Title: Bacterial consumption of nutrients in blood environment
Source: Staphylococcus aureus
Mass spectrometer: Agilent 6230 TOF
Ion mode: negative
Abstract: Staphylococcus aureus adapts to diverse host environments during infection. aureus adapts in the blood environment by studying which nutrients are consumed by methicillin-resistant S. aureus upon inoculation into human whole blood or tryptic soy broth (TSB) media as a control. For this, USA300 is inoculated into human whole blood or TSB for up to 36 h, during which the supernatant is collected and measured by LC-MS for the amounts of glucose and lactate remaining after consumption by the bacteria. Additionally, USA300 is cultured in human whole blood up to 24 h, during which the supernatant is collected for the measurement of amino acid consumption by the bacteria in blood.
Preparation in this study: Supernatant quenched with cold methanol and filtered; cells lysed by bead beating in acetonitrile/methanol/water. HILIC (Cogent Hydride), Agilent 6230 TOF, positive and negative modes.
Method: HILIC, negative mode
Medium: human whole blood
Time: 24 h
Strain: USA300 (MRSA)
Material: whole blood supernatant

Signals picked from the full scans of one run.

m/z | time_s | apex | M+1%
312.907 | 1000 | 8.0e3 | -
532.837 | 1000 | 6.7e3 | -
90.138 | 1001 | 1.4e4 | -
211.954 | 1001 | 1.0e4 | -
318.933 | 1002 | 8.3e3 | -
452.859 | 1002 | 7.9e3 | -
1021.631 | 1003 | 1.2e4 | -
326.907 | 1004 | 6.4e3 | -
508.859 | 1004 | 6.0e3 | -
155.007 | 1006 | 2.6e4 | -
352.915 | 1008 | 7.9e3 | -
530.825 | 1010 | 7.0e3 | -
175.966 | 1010 | 6.3e3 | -
443.898 | 1011 | 6.0e3 | -
396.912 | 1012 | 9.1e3 | -
338.900 | 1013 | 7.5e3 | -
524.827 | 1013 | 7.2e3 | -
344.989 | 1013 | 6.4e3 | -
360.891 | 1014 | 7.9e3 | -
468.872 | 1014 | 5.9e3 | -
212.952 | 1015 | 1.3e4 | -
534.853 | 1016 | 6.4e3 | -
500.853 | 1017 | 6.3e3 | -
212.954 | 1019 | 1.4e4 | -
258.920 | 1019 | 1.0e4 | -
582.848 | 1019 | 7.9e3 | -
281.941 | 1021 | 1.2e4 | -
454.865 | 1021 | 8.0e3 | -
498.841 | 1021 | 6.2e3 | -
528.839 | 1022 | 6.0e3 | -
211.953 | 1023 | 1.1e4 | -
284.945 | 1023 | 7.8e3 | -
522.829 | 1024 | 9.4e3 | -
444.886 | 1024 | 9.2e3 | -
456.881 | 1024 | 8.7e3 | -
338.899 | 1024 | 7.6e3 | -
237.950 | 1024 | 6.2e3 | -
206.964 | 1024 | 6.0e3 | -
155.004 | 1025 | 2.6e4 | -
1021.626 | 1026 | 1.2e4 | -
290.998 | 1026 | 8.2e3 | -
362.887 | 1027 | 1.7e4 | -
240.931 | 1027 | 1.3e4 | -
290.932 | 1027 | 9.9e3 | -
484.872 | 1028 | 8.1e3 | -
299.935 | 1029 | 6.2e3 | -
276.923 | 1030 | 7.6e3 | -
360.897 | 1030 | 6.9e3 | -
310.919 | 1031 | 2.8e4 | -
294.902 | 1031 | 9.3e3 | -
246.943 | 1031 | 6.2e3 | -
436.876 | 1032 | 7.2e3 | 45
212.957 | 1033 | 1.3e4 | -
506.869 | 1033 | 1.0e4 | -
335.926 | 1033 | 7.6e3 | -
422.861 | 1034 | 7.8e3 | -
468.871 | 1034 | 5.9e3 | -
290.999 | 1035 | 9.1e3 | -
582.839 | 1035 | 7.3e3 | -
155.008 | 1036 | 2.3e4 | -
211.955 | 1037 | 9.2e3 | -
236.946 | 1037 | 8.1e3 | -
222.950 | 1038 | 6.1e3 | -
356.913 | 1039 | 1.1e4 | -
466.872 | 1039 | 7.7e3 | -
358.910 | 1039 | 7.2e3 | -
196.943 | 1040 | 1.3e4 | -
1038.016 | 1040 | 8.7e3 | -
294.899 | 1040 | 8.7e3 | -
360.889 | 1040 | 8.4e3 | -
436.882 | 1040 | 6.9e3 | -
336.921 | 1040 | 6.5e3 | -
443.900 | 1040 | 6.1e3 | -
308.925 | 1041 | 1.0e4 | -
195.939 | 1041 | 8.9e3 | -
532.837 | 1041 | 7.3e3 | -
420.864 | 1041 | 6.4e3 | -
209.955 | 1042 | 1.7e4 | -
290.929 | 1042 | 9.2e3 | -
354.917 | 1042 | 8.8e3 | -
116.956 | 1042 | 7.1e3 | -
209.969 | 1045 | 1.8e4 | -
217.018 | 1045 | 7.1e3 | -
90.137 | 1046 | 1.3e4 | -
1021.627 | 1046 | 1.2e4 | -
168.981 | 1046 | 8.9e3 | -
656.882 | 1046 | 7.7e3 | -
446.875 | 1046 | 7.5e3 | -
514.845 | 1046 | 6.5e3 | -
318.933 | 1048 | 1.0e4 | -
160.973 | 1048 | 8.7e3 | -
195.935 | 1048 | 8.1e3 | -
505.882 | 1048 | 7.8e3 | -
534.854 | 1048 | 7.1e3 | -
137.007 | 1048 | 7.0e3 | -
222.952 | 1048 | 6.3e3 | -
212.957 | 1051 | 1.2e4 | -
484.867 | 1051 | 7.0e3 | -
268.900 | 1051 | 5.9e3 | -
155.005 | 1052 | 2.5e4 | -
